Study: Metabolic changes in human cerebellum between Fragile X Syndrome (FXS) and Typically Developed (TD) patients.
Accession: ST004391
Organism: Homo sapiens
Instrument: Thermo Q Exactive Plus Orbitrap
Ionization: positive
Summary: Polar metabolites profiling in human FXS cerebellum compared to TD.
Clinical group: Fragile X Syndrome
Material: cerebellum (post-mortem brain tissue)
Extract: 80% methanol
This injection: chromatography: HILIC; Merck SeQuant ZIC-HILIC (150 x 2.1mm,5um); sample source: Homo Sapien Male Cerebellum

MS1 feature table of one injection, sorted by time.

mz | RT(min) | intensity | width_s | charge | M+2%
158.992 | 13.78 | 3.3e4 | 243 | - | -
107.049 | 13.78 | 2.8e4 | 51 | - | -
285.181 | 13.78 | 2.7e4 | 221 | - | -
141.051 | 13.78 | 2.6e4 | 122 | - | -
74.101 | 13.78 | 2.5e4 | 19 | - | -
300.217 | 13.78 | 2.0e4 | 22 | - | -
251.200 | 13.78 | 2.0e4 | 19 | - | -
94.066 | 13.81 | 2.6e4 | 42 | - | -
316.285 | 13.81 | 2.4e4 | 29 | - | -
226.180 | 13.81 | 2.1e4 | 23 | - | -
174.149 | 13.83 | 3.0e4 | 23 | - | -
120.066 | 13.83 | 2.3e4 | 32 | - | -
139.941 | 13.83 | 2.2e4 | 25 | - | -
201.160 | 13.83 | 2.1e4 | 16 | - | -
184.986 | 13.83 | 2.0e4 | 13 | - | -
134.081 | 13.86 | 5.3e4 | 32 | - | -
182.009 | 13.86 | 2.6e4 | 84 | - | -
212.033 | 13.86 | 2.3e4 | 91 | - | -
255.232 | 13.86 | 1.6e4 | 15 | - | -
184.170 | 13.88 | 2.9e4 | 44 | - | -
222.890 | 13.88 | 2.1e4 | 7 | - | -
420.332 | 13.88 | 1.9e4 | 17 | - | -
228.989 | 13.88 | 1.6e4 | 10 | - | -
157.984 | 13.88 | 1.6e4 | 20 | - | -
212.082 | 13.90 | 2.6e4 | 92 | - | -
238.952 | 13.90 | 2.3e4 | 31 | - | -
258.911 | 13.90 | 2.1e4 | 26 | - | -
137.025 | 13.93 | 2.7e4 | 33 | - | -
182.118 | 13.93 | 1.8e4 | 15 | - | -
309.041 | 13.95 | 3.8e4 | 211 | - | -
221.928 | 13.95 | 3.0e4 | 76 | - | -
230.139 | 13.98 | 1.9e4 | 22 | - | -
300.253 | 13.98 | 1.9e4 | 16 | - | -
166.123 | 14.00 | 2.9e4 | 100 | - | -
187.097 | 14.00 | 2.7e4 | 65 | - | -
81.070 | 14.00 | 2.6e4 | 97 | - | -
87.045 | 14.00 | 2.5e4 | 29 | - | -
290.269 | 14.00 | 2.2e4 | 30 | - | -
184.181 | 14.00 | 1.7e4 | 23 | - | -
126.128 | 14.02 | 1.8e4 | 19 | - | -
249.893 | 14.05 | 2.6e4 | 84 | - | -
157.097 | 14.05 | 2.5e4 | 112 | - | -
216.160 | 14.07 | 2.6e4 | 55 | - | -
139.942 | 14.07 | 2.4e4 | 33 | - | -
198.185 | 14.07 | 2.3e4 | 23 | - | -
181.060 | 14.07 | 2.2e4 | 32 | - | -
168.946 | 14.07 | 2.2e4 | 19 | - | -
240.143 | 14.07 | 2.1e4 | 17 | - | -
241.216 | 14.07 | 2.0e4 | 42 | - | -
277.864 | 14.07 | 1.9e4 | 17 | - | -
105.074 | 14.07 | 1.8e4 | 10 | - | -
152.107 | 14.10 | 3.2e4 | 317 | - | -
123.080 | 14.10 | 2.5e4 | 23 | - | -
155.047 | 14.10 | 2.3e4 | 42 | - | -
138.908 | 14.10 | 1.7e4 | 15 | - | -
437.345 | 14.12 | 2.8e4 | 49 | - | -
150.991 | 14.12 | 2.7e4 | 105 | - | -
214.144 | 14.12 | 2.2e4 | 12 | - | -
97.065 | 14.12 | 2.1e4 | 42 | - | -
225.185 | 14.12 | 1.9e4 | 16 | - | -
83.050 | 14.15 | 3.0e4 | 61 | - | -
136.087 | 14.15 | 2.8e4 | 15 | - | -
171.157 | 14.15 | 2.4e4 | 7 | - | -
239.106 | 14.15 | 2.3e4 | 12 | - | -
184.133 | 14.17 | 2.4e4 | 65 | - | -
258.939 | 14.17 | 2.1e4 | 12 | - | -
253.180 | 14.17 | 1.6e4 | 10 | - | -
188.107 | 14.19 | 1.6e4 | 9 | - | -
132.089 | 14.22 | 3.4e4 | 179 | - | -
294.227 | 14.22 | 2.6e4 | 42 | - | -
169.086 | 14.22 | 2.6e4 | 19 | - | -
294.206 | 14.22 | 2.5e4 | 61 | - | -
228.989 | 14.22 | 2.4e4 | 15 | - | -
333.169 | 14.22 | 2.0e4 | 22 | - | -
159.157 | 14.22 | 1.9e4 | 17 | - | -
137.071 | 14.22 | 1.7e4 | 20 | - | -
238.936 | 14.24 | 2.6e4 | 81 | - | -
126.103 | 14.24 | 2.2e4 | 31 | - | -
182.190 | 14.24 | 2.1e4 | 32 | - | -
184.181 | 14.24 | 1.9e4 | 10 | - | -
137.025 | 14.27 | 2.7e4 | 33 | - | -
154.123 | 14.27 | 2.5e4 | 19 | - | -
199.170 | 14.27 | 2.2e4 | 36 | - | -
420.332 | 14.27 | 2.1e4 | 31 | - | -
197.165 | 14.27 | 1.9e4 | 15 | - | -
126.055 | 14.27 | 1.8e4 | 10 | - | -
104.107 | 14.29 | 1.2e5 | 20 | - | -
247.897 | 14.29 | 2.9e4 | 105 | - | -
166.046 | 14.29 | 2.2e4 | 31 | - | -
134.118 | 14.29 | 2.0e4 | 23 | - | -
222.149 | 14.29 | 2.0e4 | 15 | - | -
300.217 | 14.29 | 1.8e4 | 19 | - | -
248.895 | 14.32 | 2.2e4 | 28 | - | -
255.232 | 14.32 | 2.2e4 | 25 | - | -
227.200 | 14.34 | 1.9e4 | 17 | - | -
151.087 | 14.34 | 1.6e4 | 13 | - | -
212.109 | 14.36 | 2.5e4 | 35 | - | -
251.070 | 14.36 | 2.2e4 | 15 | - | -
758.220 | 14.39 | 3.3e4 | 100 | - | -
98.985 | 14.39 | 2.6e4 | 141 | - | -
98.060 | 14.39 | 2.5e4 | 12 | - | -
300.253 | 14.39 | 2.0e4 | 31 | - | -
212.149 | 14.39 | 1.9e4 | 15 | - | -
365.105 | 14.39 | 1.8e4 | 10 | - | -
186.944 | 14.39 | 1.8e4 | 19 | - | -
150.991 | 14.41 | 2.6e4 | 33 | - | -
237.944 | 14.41 | 2.3e4 | 12 | - | -
213.185 | 14.41 | 2.2e4 | 35 | - | -
290.269 | 14.41 | 1.9e4 | 23 | - | -
128.082 | 14.41 | 1.6e4 | 15 | - | -
133.975 | 14.41 | 1.6e4 | 6 | - | -
120.066 | 14.44 | 2.1e4 | 9 | - | -
174.149 | 14.44 | 1.5e4 | 12 | - | -
196.126 | 14.46 | 2.9e4 | 87 | - | -
274.274 | 14.46 | 2.4e4 | 33 | - | -
239.128 | 14.46 | 2.2e4 | 13 | - | -
173.156 | 14.46 | 2.0e4 | 7 | - | -
185.129 | 14.46 | 1.9e4 | 16 | - | -
126.055 | 14.48 | 2.0e4 | 22 | - | -
216.878 | 14.48 | 1.8e4 | 17 | - | -
197.154 | 14.51 | 2.1e4 | 76 | - | -
251.201 | 14.51 | 2.0e4 | 35 | - | -
188.107 | 14.51 | 2.0e4 | 15 | - | -
610.184 | 14.53 | 2.5e4 | 76 | - | -
536.165 | 14.53 | 2.3e4 | 26 | - | -
131.082 | 14.53 | 1.8e4 | 12 | - | -
184.920 | 14.53 | 1.6e4 | 16 | - | -
488.358 | 14.56 | 4.6e4 | 41 | - | -
134.081 | 14.58 | 4.9e4 | 42 | - | -
116.976 | 14.58 | 3.3e4 | 132 | - | -
147.065 | 14.58 | 2.7e4 | 190 | - | -
199.170 | 14.58 | 2.5e4 | 19 | - | -
223.169 | 14.58 | 2.4e4 | 13 | - | -
187.108 | 14.58 | 2.0e4 | 10 | - | -
272.222 | 14.58 | 1.9e4 | 23 | - | -
225.185 | 14.58 | 1.9e4 | 22 | - | -
156.984 | 14.58 | 1.7e4 | 45 | - | -
254.898 | 14.61 | 3.1e4 | 141 | - | -
168.946 | 14.61 | 2.5e4 | 45 | - | -
325.143 | 14.61 | 2.3e4 | 23 | - | -
169.086 | 14.61 | 2.2e4 | 35 | - | -
198.185 | 14.61 | 2.1e4 | 33 | - | -
370.233 | 14.61 | 2.1e4 | 20 | - | -
294.227 | 14.61 | 2.0e4 | 17 | - | -
308.279 | 14.61 | 1.9e4 | 17 | - | -
302.196 | 14.61 | 1.8e4 | 28 | - | -
300.217 | 14.63 | 1.9e4 | 19 | - | -
174.007 | 14.63 | 1.7e4 | 16 | - | -
235.080 | 14.63 | 1.6e4 | 10 | - | -
134.081 | 14.65 | 4.7e4 | 12 | - | -
140.082 | 14.65 | 2.8e4 | 170 | - | -
336.311 | 14.65 | 2.7e4 | 26 | - | -
211.133 | 14.65 | 1.8e4 | 15 | - | -
258.206 | 14.68 | 3.0e4 | 31 | - | -
144.066 | 14.68 | 2.1e4 | 33 | - | -
198.149 | 14.68 | 2.1e4 | 32 | - | -
220.170 | 14.68 | 2.0e4 | 17 | - | -
238.953 | 14.68 | 1.9e4 | 17 | - | -
88.073 | 14.70 | 4.2e4 | 38 | - | -
533.387 | 14.70 | 2.8e4 | 64 | - | -
796.540 | 14.70 | 2.3e4 | 22 | - | -
182.897 | 14.70 | 1.8e4 | 25 | - | -
214.144 | 14.70 | 1.6e4 | 10 | - | -
169.122 | 14.73 | 2.4e4 | 54 | - | -
255.232 | 14.73 | 1.9e4 | 12 | - | -
342.300 | 14.73 | 1.8e4 | 16 | - | -
213.148 | 14.75 | 2.8e4 | 128 | - | -
136.076 | 14.75 | 2.5e4 | 96 | - | -
255.195 | 14.78 | 2.2e4 | 76 | - | -
128.144 | 14.78 | 2.0e4 | 20 | - | -
272.258 | 14.78 | 1.8e4 | 25 | - | -
139.941 | 14.78 | 1.7e4 | 9 | - | -
370.201 | 14.80 | 2.0e4 | 30 | - | -
286.958 | 14.80 | 1.9e4 | 15 | - | -
316.285 | 14.82 | 2.4e4 | 52 | - | -
211.169 | 14.82 | 2.4e4 | 74 | - | -
123.081 | 14.82 | 2.3e4 | 31 | - | -
124.043 | 14.85 | 4.4e4 | 15 | - | -
198.962 | 14.85 | 3.0e4 | 110 | - | -
107.967 | 14.85 | 2.5e4 | 139 | - | -
96.064 | 14.85 | 2.3e4 | 33 | - | -
226.180 | 14.85 | 2.2e4 | 9 | - | -
222.149 | 14.85 | 2.0e4 | 19 | - | -
178.881 | 14.85 | 1.6e4 | 15 | - | -
137.025 | 14.90 | 2.7e4 | 89 | - | -
126.103 | 14.90 | 2.1e4 | 38 | - | -
147.085 | 14.90 | 2.1e4 | 28 | - | -
197.165 | 14.92 | 2.3e4 | 23 | - | -
83.050 | 14.92 | 1.9e4 | 7 | - | -
142.098 | 14.92 | 1.9e4 | 35 | - | -
154.123 | 14.94 | 3.0e4 | 38 | - | -
256.175 | 14.94 | 2.9e4 | 118 | - | -
212.109 | 14.94 | 2.3e4 | 9 | - | -
155.957 | 14.94 | 2.1e4 | 26 | - | -
239.128 | 14.94 | 2.1e4 | 22 | - | -
128.082 | 14.94 | 1.9e4 | 31 | - | -
240.143 | 14.94 | 1.5e4 | 15 | - | -
184.170 | 14.97 | 2.2e4 | 15 | - | -
251.070 | 14.97 | 2.0e4 | 22 | - | -
159.157 | 14.97 | 1.9e4 | 12 | - | -
